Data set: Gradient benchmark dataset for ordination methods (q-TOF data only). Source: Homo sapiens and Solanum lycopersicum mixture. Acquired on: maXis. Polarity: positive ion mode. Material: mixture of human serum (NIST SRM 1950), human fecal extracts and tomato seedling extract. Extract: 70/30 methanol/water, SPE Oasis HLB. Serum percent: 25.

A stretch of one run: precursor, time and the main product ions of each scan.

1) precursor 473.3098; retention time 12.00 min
131.0821 = 28, 137.1279 = 24, 149.1310 = 24, 249.0675 = 202,
250.0647 = 68, 251.0420 = 68, 268.7960 = 26, 305.0625 = 28,
305.1290 = 549, 306.1339 = 44, 307.1141 = 81, 361.1931 = 1000,
362.1943 = 248, 363.1816 = 38, 417.2534 = 145, 418.2606 = 39,
471.3367 = 22, 473.3078 = 24

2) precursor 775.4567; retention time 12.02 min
93.0696 = 129, 184.0739 = 192, 215.1791 = 189, 307.2267 = 572,
311.0745 = 195, 335.1486 = 276, 335.2585 = 245, 381.1630 = 125,
382.1580 = 130, 383.1549 = 125, 469.2775 = 620, 470.2787 = 127,
492.2660 = 155, 493.2723 = 261, 522.3014 = 159, 771.4962 = 480,
772.4904 = 1000, 773.4979 = 285

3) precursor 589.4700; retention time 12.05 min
95.0834 = 302, 107.0831 = 292, 119.0830 = 318, 121.0993 = 283,
133.0975 = 389, 145.0993 = 280, 147.1178 = 291, 148.1211 = 223,
159.1172 = 226, 173.1316 = 455, 187.1487 = 318, 215.1744 = 249,
261.2205 = 321, 311.2609 = 360, 335.2572 = 678, 568.4393 = 237,
586.4557 = 1000, 587.4608 = 469

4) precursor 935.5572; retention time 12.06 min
237.1817 = 62, 288.9664 = 65, 491.2595 = 99, 519.2924 = 99,
657.3646 = 181, 658.3417 = 91, 659.3701 = 70, 681.3349 = 119,
769.4866 = 1000, 770.4910 = 527, 773.5275 = 78, 933.1868 = 76

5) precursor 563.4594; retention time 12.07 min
107.0836 = 232, 109.0995 = 178, 121.0988 = 298, 123.1159 = 141,
133.1020 = 163, 135.1168 = 332, 145.1026 = 122, 147.1156 = 136,
149.1342 = 263, 159.1160 = 125, 173.1333 = 190, 215.1787 = 661,
216.1827 = 280, 233.1886 = 496, 239.2382 = 196, 307.2269 = 655,
313.2733 = 1000, 314.2739 = 267

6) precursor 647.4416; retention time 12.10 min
95.0872 = 30, 159.1197 = 30, 207.1403 = 36, 225.1446 = 34,
277.1819 = 50, 313.2734 = 91, 335.1830 = 613, 336.1863 = 109,
337.1899 = 39, 391.2079 = 339, 392.2093 = 87, 519.4171 = 51,
520.3968 = 54, 645.4523 = 35, 645.5068 = 52, 647.4485 = 1000

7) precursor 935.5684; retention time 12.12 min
491.2481 = 54, 491.2779 = 42, 519.2880 = 59, 656.3361 = 66,
657.3511 = 88, 681.3510 = 84, 769.3574 = 48, 769.4862 = 634,
770.4800 = 191, 935.5677 = 1000

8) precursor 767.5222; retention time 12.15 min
121.0954 = 83, 147.1160 = 76, 184.0724 = 199, 215.1814 = 66,
219.1736 = 376, 275.2009 = 455, 307.2245 = 142, 313.2723 = 379,
335.2636 = 145, 336.2626 = 88, 349.2381 = 123, 464.2813 = 69,
491.2614 = 1000, 492.2653 = 159, 519.2946 = 376, 520.2891 = 71,
587.4652 = 288, 653.4825 = 126

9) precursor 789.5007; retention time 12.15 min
95.0855 = 95, 123.1215 = 95, 148.0035 = 85, 159.1255 = 91,
184.0700 = 1000, 185.0747 = 280, 196.0799 = 83, 242.1116 = 91,
284.8141 = 96, 378.3029 = 90, 486.2718 = 167, 487.2655 = 101,
497.3047 = 227, 533.2717 = 274, 558.4528 = 82, 619.5064 = 82

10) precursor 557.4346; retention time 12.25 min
121.0963 = 30, 173.1301 = 33, 183.1150 = 33, 195.1001 = 44,
307.1484 = 37, 557.4379 = 1000

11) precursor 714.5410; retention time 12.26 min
233.2258 = 43, 245.2252 = 47, 250.2525 = 111, 251.2551 = 26,
262.2523 = 1000, 263.2554 = 225, 264.2662 = 20, 272.2596 = 63,
280.2623 = 108, 281.2671 = 23, 504.4779 = 40, 516.4788 = 125,
517.4763 = 48, 518.4887 = 28, 534.4883 = 68, 535.4933 = 29,
696.5458 = 23

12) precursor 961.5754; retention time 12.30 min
335.2584 = 7, 337.2744 = 6, 637.4713 = 6, 681.2758 = 5,
681.3452 = 68, 682.3537 = 25, 683.3620 = 72, 684.3676 = 24,
685.3571 = 6, 685.3964 = 5, 736.5350 = 9, 799.5278 = 21,
800.5381 = 7, 961.5845 = 1000

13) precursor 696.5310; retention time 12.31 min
121.1000 = 22, 233.2288 = 34, 245.2231 = 44, 250.2525 = 95,
262.2525 = 1000, 263.2537 = 185, 264.2654 = 28, 272.2563 = 54,
280.2624 = 56, 504.4785 = 29, 516.4757 = 122, 518.4951 = 49

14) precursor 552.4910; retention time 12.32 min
105.0694 = 93, 119.0836 = 135, 133.0967 = 132, 135.1162 = 70,
142.0687 = 65, 145.0996 = 119, 147.1160 = 105, 159.1156 = 139,
171.1120 = 108, 175.1485 = 80, 183.1165 = 63, 201.1601 = 82,
223.1462 = 101, 250.2535 = 180, 262.2520 = 1000, 263.2497 = 141,
280.2684 = 179, 281.2692 = 77

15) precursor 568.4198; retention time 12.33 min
107.0839 = 293, 119.0834 = 445, 121.1000 = 275, 133.1001 = 377,
143.0841 = 482, 145.1004 = 1000, 157.1013 = 504, 159.1151 = 457,
171.1168 = 330, 173.1335 = 448, 175.1470 = 314, 183.1149 = 590,
185.1323 = 311, 196.1231 = 308, 197.1326 = 471, 198.1380 = 278,
209.1297 = 496, 211.1506 = 405

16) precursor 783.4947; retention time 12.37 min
146.9790 = 29, 184.0722 = 1000, 185.0755 = 63, 505.2793 = 91,
519.2918 = 67, 668.4556 = 22, 783.5060 = 400

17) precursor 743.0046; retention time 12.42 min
184.0726 = 216, 233.2294 = 132, 262.2507 = 1000, 263.2548 = 135,
280.2625 = 114, 293.2147 = 89, 354.1902 = 93, 355.1961 = 119,
414.2136 = 179, 415.2234 = 155, 416.2037 = 125, 426.2198 = 170,
427.2253 = 93, 516.4766 = 161, 518.4860 = 124, 534.4778 = 122,
590.4095 = 104, 739.5331 = 98

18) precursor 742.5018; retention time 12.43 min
184.0738 = 174, 232.0480 = 108, 250.2522 = 91, 262.2536 = 1000,
263.2535 = 148, 355.2018 = 116, 414.2129 = 150, 415.2138 = 96,
426.2103 = 85, 442.2426 = 100, 516.4787 = 100, 517.4697 = 149,
590.4144 = 111, 627.4634 = 146, 628.4596 = 95, 738.5379 = 252,
739.5388 = 432, 740.5515 = 96

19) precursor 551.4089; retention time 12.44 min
93.0690 = 188, 105.0682 = 137, 107.0858 = 140, 109.0993 = 167,
119.0853 = 391, 133.1013 = 182, 145.1011 = 333, 147.1186 = 127,
157.1024 = 266, 159.1164 = 210, 171.1141 = 183, 173.1325 = 169,
175.1484 = 197, 183.1138 = 133, 221.1283 = 178, 223.1479 = 185,
262.2529 = 1000, 263.2400 = 162

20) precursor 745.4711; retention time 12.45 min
95.0808 = 126, 121.1025 = 98, 184.0725 = 523, 250.2500 = 98,
262.2510 = 970, 263.2562 = 143, 272.2647 = 100, 280.2637 = 129,
281.2673 = 102, 307.2350 = 108, 491.2609 = 1000, 492.2636 = 189,
495.2916 = 875, 496.3046 = 302, 534.4816 = 133, 550.5186 = 312,
551.5071 = 134, 590.4070 = 101

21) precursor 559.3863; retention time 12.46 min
93.0657 = 823, 97.0981 = 321, 121.0983 = 827, 123.1168 = 258,
133.0970 = 263, 135.1096 = 316, 145.1023 = 268, 149.1300 = 302,
163.1460 = 346, 173.1315 = 523, 215.1756 = 552, 233.1866 = 762,
247.1264 = 810, 303.1586 = 1000, 311.2590 = 966, 312.2555 = 292,
313.2726 = 372, 543.4416 = 708

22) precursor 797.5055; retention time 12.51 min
92.0496 = 82, 137.0577 = 106, 181.0844 = 98, 184.0717 = 462,
185.0798 = 129, 237.0354 = 83, 262.2530 = 123, 463.2741 = 85,
517.2712 = 203, 519.2946 = 274, 736.5342 = 167, 737.5580 = 92,
795.5085 = 1000

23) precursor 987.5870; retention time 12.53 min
141.0511 = 392, 190.9017 = 373, 335.2554 = 493, 547.3720 = 431,
681.3094 = 521, 681.3500 = 1000, 709.3755 = 574

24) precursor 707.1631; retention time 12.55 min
109.0981 = 134, 112.9910 = 72, 134.9803 = 205, 184.0688 = 127,
301.0549 = 101, 357.0698 = 101, 495.2618 = 98, 534.5215 = 96,
551.3206 = 131, 575.5004 = 113, 576.5146 = 98, 593.4592 = 73,
595.4769 = 194, 596.4659 = 137, 597.4929 = 309, 598.4942 = 84,
607.3919 = 141, 707.1687 = 1000

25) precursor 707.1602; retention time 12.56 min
134.9800 = 54, 167.0531 = 30, 184.0708 = 85, 223.0652 = 32,
225.0582 = 40, 285.0062 = 50, 287.0047 = 31, 299.0629 = 52,
301.0564 = 96, 355.0734 = 58, 356.0719 = 66, 357.0698 = 120,
359.0299 = 46, 361.0253 = 50, 373.1012 = 28, 575.5035 = 83,
597.4902 = 73, 707.1683 = 1000

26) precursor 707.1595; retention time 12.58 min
223.0621 = 47, 224.0613 = 18, 225.0501 = 26, 285.0093 = 30,
287.0066 = 20, 299.0597 = 45, 300.0621 = 29, 301.0583 = 44,
355.0704 = 61, 356.0702 = 49, 357.0665 = 67, 358.0670 = 27,
359.0279 = 33, 360.0319 = 24, 361.0258 = 40, 373.0928 = 19,
431.0835 = 20, 707.1688 = 1000

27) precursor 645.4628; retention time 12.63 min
109.0579 = 59, 111.0463 = 78, 135.1138 = 78, 137.0591 = 209,
153.0518 = 82, 231.1737 = 118, 249.1882 = 212, 251.1237 = 61,
277.1822 = 337, 278.1798 = 83, 295.1873 = 86, 313.2774 = 101,
314.2759 = 96, 333.2062 = 470, 389.2293 = 272, 412.1332 = 54,
643.4941 = 69, 645.4688 = 1000

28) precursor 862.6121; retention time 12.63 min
252.2687 = 129, 256.2667 = 34, 264.2689 = 1000, 265.2718 = 187,
282.2805 = 202, 490.4628 = 30, 490.4940 = 38, 502.4927 = 122,
520.4210 = 40, 520.5135 = 313, 521.5038 = 68, 682.5689 = 38,
844.6212 = 34, 845.6123 = 53

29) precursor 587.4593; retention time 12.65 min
109.0996 = 192, 121.0995 = 177, 133.1000 = 185, 135.1154 = 272,
145.1000 = 166, 147.1154 = 215, 149.1326 = 172, 159.1156 = 175,
173.1314 = 146, 175.1467 = 162, 215.1794 = 149, 261.2205 = 251,
309.2429 = 388, 335.2564 = 314, 495.4214 = 184, 513.4304 = 144,
569.4550 = 299, 587.4662 = 1000

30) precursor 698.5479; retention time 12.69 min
105.0630 = 27, 117.0886 = 29, 175.1485 = 29, 184.0714 = 280,
223.0635 = 42, 250.2521 = 64, 262.2530 = 1000, 263.2534 = 135,
264.2606 = 57, 280.2594 = 138, 281.2661 = 38, 299.0564 = 51,
313.2615 = 31, 355.0664 = 37, 359.0249 = 41, 518.4933 = 48,
575.5087 = 78, 680.5497 = 42

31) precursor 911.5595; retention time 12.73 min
313.2827 = 84, 655.3254 = 99, 659.3723 = 48, 771.4981 = 103,
772.5050 = 134, 911.5729 = 1000

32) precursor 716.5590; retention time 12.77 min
169.0285 = 78, 247.2423 = 97, 254.2487 = 65, 262.2505 = 132,
264.2674 = 181, 272.2618 = 219, 282.2780 = 229, 283.2847 = 68,
293.2111 = 66, 300.2879 = 80, 497.2722 = 104, 507.3999 = 99,
518.4926 = 112, 519.4969 = 70, 536.4214 = 66, 536.5010 = 1000,
537.5039 = 352, 554.5132 = 173

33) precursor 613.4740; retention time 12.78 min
107.0833 = 135, 109.0989 = 122, 119.0850 = 125, 135.1142 = 121,
147.1155 = 242, 159.1173 = 140, 161.1326 = 132, 171.1176 = 103,
173.1309 = 108, 175.1491 = 117, 187.1460 = 127, 189.1611 = 119,
259.2042 = 141, 261.2206 = 305, 335.2590 = 252, 337.2742 = 163,
595.4701 = 179, 613.4827 = 1000

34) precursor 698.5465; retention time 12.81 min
233.2255 = 25, 245.2265 = 31, 250.2522 = 57, 256.2615 = 30,
262.2525 = 1000, 263.2566 = 181, 280.2625 = 155, 281.2681 = 40,
500.4795 = 45, 518.4954 = 68, 680.5517 = 36

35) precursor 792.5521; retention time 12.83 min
95.0849 = 43, 121.0995 = 41, 135.1167 = 63, 147.1133 = 41,
149.1283 = 40, 159.1159 = 48, 173.1311 = 41, 184.0730 = 96,
187.1463 = 44, 243.2109 = 64, 259.2054 = 39, 261.2214 = 278,
335.2575 = 1000, 336.2607 = 258, 337.2649 = 61, 519.2904 = 161,
595.4691 = 83, 613.4772 = 66

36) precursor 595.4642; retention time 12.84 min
119.0817 = 52, 123.1177 = 32, 135.1166 = 75, 151.1492 = 35,
163.1436 = 31, 175.1551 = 34, 249.1917 = 33, 261.2235 = 30,
296.2585 = 44, 309.3260 = 190, 310.3106 = 1000, 311.3058 = 191,
312.3238 = 116, 327.3351 = 195, 338.3437 = 66, 340.3457 = 47,
539.4441 = 54, 595.4671 = 141

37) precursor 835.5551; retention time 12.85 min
93.0675 = 81, 95.0820 = 53, 109.1011 = 67, 123.1107 = 56,
133.0980 = 99, 135.1149 = 55, 145.0998 = 126, 149.1298 = 87,
184.0731 = 297, 243.2088 = 113, 259.2054 = 74, 261.2222 = 292,
333.2421 = 53, 335.2581 = 1000, 336.2595 = 250, 337.2683 = 220,
613.4719 = 103, 614.4857 = 64

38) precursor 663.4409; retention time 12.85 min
105.0693 = 33, 159.1148 = 38, 161.1329 = 42, 363.1654 = 53,
383.1313 = 45, 439.1988 = 179, 440.1993 = 46, 495.2119 = 65,
495.2639 = 1000, 496.2713 = 266, 497.2656 = 64, 551.3286 = 358,
552.3289 = 172, 607.3902 = 193, 608.3892 = 59, 663.4473 = 68

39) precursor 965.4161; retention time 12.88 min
265.1081 = 26, 497.3169 = 22, 519.2956 = 148, 520.3005 = 31,
797.5189 = 1000, 798.5189 = 396, 799.5240 = 125, 800.5515 = 23

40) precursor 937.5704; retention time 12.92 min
99.1132 = 55, 127.0277 = 79, 262.2249 = 65, 313.2676 = 225,
314.2873 = 57, 335.2494 = 58, 347.0901 = 113, 519.2862 = 65,
659.3608 = 1000, 660.3661 = 194, 661.3712 = 71, 681.3472 = 397,
682.3497 = 73, 775.5559 = 61, 797.5201 = 605, 798.5151 = 226,
799.4521 = 60, 799.5194 = 156

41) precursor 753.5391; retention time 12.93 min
109.1042 = 90, 133.0995 = 123, 147.1145 = 76, 149.1328 = 97,
159.1151 = 71, 239.2389 = 111, 243.2105 = 70, 257.2418 = 83,
261.2208 = 407, 262.2242 = 95, 293.2151 = 63, 313.2740 = 1000,
314.2765 = 304, 335.2611 = 444, 336.2637 = 216, 387.2553 = 69,
573.4863 = 81, 627.4603 = 149

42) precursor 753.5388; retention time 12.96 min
95.0816 = 48, 109.0994 = 49, 123.1105 = 44, 135.1167 = 57,
239.2387 = 79, 243.2095 = 66, 261.2199 = 370, 262.2216 = 57,
313.2726 = 1000, 314.2745 = 163, 317.2475 = 48, 335.2575 = 491,
336.2604 = 108, 369.2388 = 51, 387.2514 = 50, 573.4839 = 131,
574.4973 = 55, 627.4520 = 54

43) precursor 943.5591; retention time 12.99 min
99.0443 = 83, 179.0730 = 70, 313.2743 = 176, 314.2707 = 85,
335.2580 = 323, 336.2550 = 84, 337.2710 = 72, 409.1828 = 100,
682.3385 = 69, 683.3514 = 77, 684.3635 = 67, 809.4614 = 251,
810.4716 = 118, 811.4647 = 67, 939.4347 = 76, 939.5944 = 1000,
940.5939 = 699, 941.5974 = 164

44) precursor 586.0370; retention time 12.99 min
149.1299 = 55, 248.9885 = 35, 274.9371 = 33, 289.9503 = 34,
351.9585 = 36, 371.9697 = 50, 373.9667 = 33, 393.9681 = 32,
413.9745 = 59, 455.9796 = 62, 475.9919 = 227, 495.9851 = 33,
557.9401 = 41, 558.0168 = 1000, 558.9875 = 35, 559.0259 = 163,
560.0056 = 35, 583.3084 = 35

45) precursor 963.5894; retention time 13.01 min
97.0277 = 127, 313.2786 = 153, 592.4910 = 127, 683.3647 = 1000,
684.3685 = 215, 685.3144 = 129

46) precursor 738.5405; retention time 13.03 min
127.0368 = 37, 133.0975 = 61, 134.9812 = 41, 145.0971 = 53,
184.0803 = 44, 185.0764 = 29, 233.1671 = 29, 241.0516 = 30,
291.2270 = 45, 313.2012 = 37, 313.2762 = 38, 314.2768 = 35,
406.2521 = 28, 479.2836 = 29, 625.4422 = 79, 626.4594 = 50,
627.4538 = 58, 738.5476 = 1000

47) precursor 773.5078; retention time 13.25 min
111.0473 = 30, 127.0359 = 28, 137.0604 = 53, 184.0732 = 133,
249.1808 = 39, 277.1786 = 120, 295.2052 = 42, 309.2358 = 38,
311.1503 = 26, 311.2535 = 50, 313.2727 = 36, 493.2794 = 50,
495.2875 = 131, 496.2952 = 43, 519.2922 = 96, 520.2961 = 45,
613.4272 = 26, 773.5181 = 1000

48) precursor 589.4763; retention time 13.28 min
95.0838 = 324, 107.0828 = 207, 109.0994 = 193, 121.0989 = 173,
123.1163 = 170, 135.1138 = 340, 149.1303 = 223, 173.1337 = 143,
243.2077 = 150, 247.2071 = 142, 261.2210 = 569, 262.2242 = 146,
311.2585 = 1000, 335.2585 = 664, 336.2551 = 154, 571.4706 = 407,
572.4695 = 156, 589.4769 = 541

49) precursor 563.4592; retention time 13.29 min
93.0681 = 125, 95.0845 = 87, 107.0850 = 130, 109.1010 = 108,
131.0823 = 92, 135.1154 = 253, 145.0997 = 127, 149.1305 = 125,
205.1885 = 68, 215.1771 = 429, 216.1827 = 141, 233.1884 = 509,
234.1919 = 92, 240.2384 = 66, 307.2256 = 468, 313.2726 = 1000,
314.2796 = 174, 545.4534 = 78

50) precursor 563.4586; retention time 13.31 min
95.0828 = 91, 109.0985 = 145, 121.0998 = 122, 131.0838 = 89,
133.0993 = 128, 135.1161 = 268, 145.1009 = 89, 149.1313 = 230,
159.1142 = 103, 173.1310 = 108, 205.1962 = 98, 215.1790 = 575,
233.1895 = 541, 234.1918 = 118, 307.2255 = 528, 308.2299 = 140,
313.2724 = 1000, 314.2771 = 177

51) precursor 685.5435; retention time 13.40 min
95.0825 = 169, 97.0977 = 167, 112.9956 = 166, 123.1163 = 159,
149.1300 = 148, 169.0215 = 202, 187.0307 = 128, 193.0835 = 130,
223.0883 = 144, 239.2348 = 285, 261.2123 = 133, 263.2296 = 133,
313.2735 = 263, 351.1721 = 118, 519.2645 = 105, 572.5013 = 142,
575.5048 = 1000, 576.5055 = 286

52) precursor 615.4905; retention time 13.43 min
107.0849 = 137, 109.0998 = 145, 119.0830 = 122, 121.0995 = 145,
135.1152 = 235, 145.0977 = 135, 147.1160 = 120, 149.1322 = 150,
159.1145 = 136, 161.1317 = 166, 259.2076 = 134, 261.2194 = 281,
335.2574 = 285, 337.2711 = 374, 338.2778 = 121, 597.4863 = 236,
598.4920 = 156, 615.4959 = 1000

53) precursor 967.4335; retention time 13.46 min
165.0869 = 28, 179.1372 = 30, 338.2835 = 30, 373.2089 = 31,
519.2892 = 137, 520.3080 = 67, 521.3040 = 78, 522.3060 = 38,
799.4437 = 65, 799.5343 = 1000, 800.5309 = 606, 801.5479 = 86

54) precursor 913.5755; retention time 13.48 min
583.9780 = 40, 657.3388 = 101, 659.3568 = 87, 799.5247 = 52,
913.5825 = 1000

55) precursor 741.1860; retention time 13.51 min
149.0428 = 142, 167.0538 = 463, 225.0420 = 292, 239.0934 = 315,
240.0946 = 79, 281.0493 = 170, 285.0092 = 112, 299.0606 = 1000,
300.0622 = 261, 301.0604 = 130, 341.0176 = 94, 344.9763 = 160,
355.0700 = 173, 359.0272 = 499, 360.0301 = 165, 415.0346 = 177,
416.0356 = 75, 429.0862 = 63

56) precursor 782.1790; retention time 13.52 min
184.0729 = 78, 223.0651 = 67, 225.0411 = 50, 225.0585 = 60,
285.0111 = 47, 287.0060 = 44, 299.0623 = 76, 300.0639 = 64,
301.0557 = 55, 355.0702 = 84, 356.0685 = 85, 357.0672 = 147,
358.0695 = 94, 359.0278 = 45, 360.0267 = 53, 361.0276 = 61,
372.0980 = 55, 782.1871 = 1000

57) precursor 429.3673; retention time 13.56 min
135.0781 = 47, 149.0941 = 203, 159.1152 = 45, 163.0714 = 49,
163.1081 = 196, 165.0903 = 1000, 166.0929 = 143, 173.1309 = 75,
175.1107 = 62, 177.0897 = 295, 177.1227 = 46, 187.1083 = 64,
191.1070 = 197, 201.1256 = 89, 205.1216 = 243, 219.1378 = 99,
233.1538 = 74, 429.3734 = 135

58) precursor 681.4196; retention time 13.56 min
425.1602 = 131, 457.1778 = 189, 481.2117 = 521, 482.2154 = 136,
495.2637 = 174, 513.2419 = 1000, 514.2392 = 186, 535.2896 = 290,
537.2744 = 596, 538.2842 = 146, 569.3021 = 694, 569.4594 = 160,
570.3033 = 243, 591.3644 = 242, 593.3464 = 179, 625.3609 = 391,
626.3738 = 239, 647.4201 = 144

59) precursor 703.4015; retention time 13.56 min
184.0722 = 94, 228.1480 = 146, 483.2289 = 83, 497.2772 = 177,
498.2767 = 49, 575.5002 = 117, 631.3211 = 50, 645.3698 = 229,
646.3805 = 102, 647.3505 = 97, 648.3464 = 50, 671.3834 = 1000,
672.3859 = 276, 673.3809 = 69, 685.3931 = 62, 689.3957 = 168,
690.3895 = 132, 703.4064 = 675

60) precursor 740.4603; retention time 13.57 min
167.0548 = 297, 239.0938 = 321, 299.0607 = 514, 300.0613 = 164,
359.0271 = 352, 513.2355 = 430, 514.2413 = 210, 537.2750 = 265,
569.2990 = 1000, 570.3043 = 371, 571.3085 = 157, 591.3492 = 166,
625.3661 = 735, 626.3708 = 283, 629.4727 = 248, 647.4203 = 322,
681.4266 = 432, 682.4253 = 254

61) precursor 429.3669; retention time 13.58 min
135.0794 = 40, 137.0943 = 73, 149.0955 = 144, 163.1105 = 168,
165.0900 = 1000, 166.0932 = 112, 173.0964 = 38, 175.1111 = 81,
177.0896 = 262, 187.1101 = 36, 189.1270 = 42, 191.1055 = 253,
201.1259 = 56, 205.1212 = 222, 219.1378 = 124, 233.1519 = 52,
247.1684 = 40, 429.3720 = 93

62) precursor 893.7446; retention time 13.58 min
163.1109 = 73, 165.0899 = 315, 166.0958 = 25, 177.0884 = 25,
191.1065 = 26, 205.1205 = 36, 219.1353 = 28, 429.3716 = 1000,
430.3757 = 284, 431.3784 = 43

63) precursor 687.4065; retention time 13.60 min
95.0770 = 23, 107.0849 = 34, 169.0271 = 34, 175.1452 = 25,
190.9035 = 24, 239.2340 = 36, 264.2419 = 31, 299.0649 = 23,
313.2708 = 30, 337.2690 = 52, 575.4337 = 22, 575.5018 = 218,
576.5101 = 90, 629.4561 = 20, 684.5475 = 43, 685.4368 = 816,
685.5583 = 330, 687.4138 = 1000

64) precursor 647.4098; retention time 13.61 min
109.0996 = 114, 123.1130 = 127, 149.1316 = 152, 159.1168 = 175,
163.1484 = 116, 187.1497 = 119, 367.1053 = 180, 423.1693 = 473,
424.1817 = 206, 479.1871 = 120, 479.2341 = 1000, 480.2369 = 326,
535.2965 = 414, 536.2944 = 268, 591.3569 = 782, 592.3582 = 250,
627.5536 = 113, 645.4299 = 140

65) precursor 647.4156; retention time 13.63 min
121.1032 = 17, 159.1191 = 16, 291.0739 = 16, 323.2375 = 18,
345.1646 = 18, 367.1076 = 18, 423.1711 = 67, 424.1819 = 24,
479.2358 = 170, 480.2312 = 30, 481.2390 = 16, 535.2985 = 158,
536.2964 = 56, 591.3564 = 75, 592.3069 = 16, 592.3586 = 18,
645.4649 = 17, 647.4236 = 1000

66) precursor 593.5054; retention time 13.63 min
95.0824 = 73, 109.1005 = 79, 121.1001 = 48, 123.1140 = 57,
137.1290 = 43, 239.2350 = 46, 245.2254 = 63, 257.2447 = 50,
263.2343 = 137, 264.2460 = 46, 310.3092 = 52, 313.2716 = 1000,
314.2768 = 264, 337.2733 = 538, 338.2745 = 192, 339.2759 = 41,
575.5039 = 171, 576.5084 = 102

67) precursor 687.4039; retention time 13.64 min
95.0820 = 20, 139.1088 = 21, 169.0282 = 26, 184.0698 = 30,
239.2349 = 36, 263.2334 = 33, 313.2740 = 31, 314.2762 = 34,
319.2597 = 20, 337.2679 = 35, 575.5002 = 210, 576.5092 = 66,
670.4116 = 25, 684.5454 = 21, 685.4363 = 362, 685.5518 = 229,
687.4134 = 1000

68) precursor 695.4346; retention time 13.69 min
147.1168 = 82, 311.2595 = 101, 423.1805 = 99, 453.1814 = 133,
459.2729 = 110, 479.2349 = 634, 480.2358 = 106, 509.2367 = 170,
527.2634 = 68, 535.2944 = 1000, 536.3018 = 401, 551.3224 = 62,
565.3102 = 91, 591.3619 = 843, 592.3614 = 275, 593.3673 = 76,
647.4188 = 562, 648.4297 = 239

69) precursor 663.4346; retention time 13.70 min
105.0677 = 49, 107.0860 = 77, 121.0964 = 38, 147.1140 = 68,
161.1368 = 61, 327.0808 = 59, 363.1676 = 38, 383.1334 = 129,
439.1425 = 55, 439.2019 = 436, 440.2043 = 60, 495.2642 = 1000,
496.2699 = 267, 497.2659 = 69, 551.3297 = 495, 552.3292 = 216,
607.3906 = 230, 608.3882 = 99

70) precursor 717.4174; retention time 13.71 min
228.1479 = 59, 402.2873 = 231, 416.3023 = 78, 481.2489 = 89,
497.2773 = 307, 498.2857 = 70, 514.2448 = 84, 647.4229 = 58,
655.3814 = 61, 669.4070 = 812, 670.4119 = 431, 671.4145 = 211,
687.4126 = 119, 688.4092 = 45, 702.4013 = 1000, 703.4062 = 419,
704.4078 = 164, 717.4264 = 194

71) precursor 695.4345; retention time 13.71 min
423.1700 = 179, 424.1768 = 107, 453.1800 = 121, 459.2641 = 76,
479.2339 = 425, 480.2363 = 174, 509.2452 = 150, 527.2451 = 66,
535.2972 = 1000, 536.2962 = 241, 537.3112 = 71, 583.3201 = 82,
591.3580 = 665, 592.3594 = 214, 593.3716 = 55, 647.4208 = 473,
648.4270 = 218, 649.4304 = 58

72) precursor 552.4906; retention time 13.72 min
94.0603 = 25, 119.0853 = 21, 233.2247 = 42, 245.2255 = 39,
250.2526 = 117, 251.2549 = 23, 262.2523 = 1000, 263.2562 = 131,
264.2614 = 21, 280.2631 = 155, 281.2702 = 24, 504.4748 = 20

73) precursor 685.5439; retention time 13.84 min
95.0796 = 73, 109.0987 = 90, 133.1028 = 108, 135.1139 = 81,
169.0231 = 114, 239.2310 = 106, 263.2428 = 130, 264.0911 = 59,
311.2627 = 52, 313.2718 = 129, 539.2710 = 69, 571.4688 = 101,
575.4476 = 68, 575.5083 = 420, 576.5197 = 207, 667.5593 = 54,
683.5241 = 303, 685.5512 = 1000

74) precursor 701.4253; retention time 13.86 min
109.1010 = 42, 121.0989 = 41, 159.1033 = 38, 169.0419 = 42,
179.0720 = 49, 195.0641 = 39, 225.1182 = 58, 239.2372 = 42,
313.2729 = 51, 481.1880 = 42, 573.4998 = 45, 575.5020 = 132,
576.4756 = 49, 671.3733 = 57, 672.3782 = 49, 701.4337 = 1000
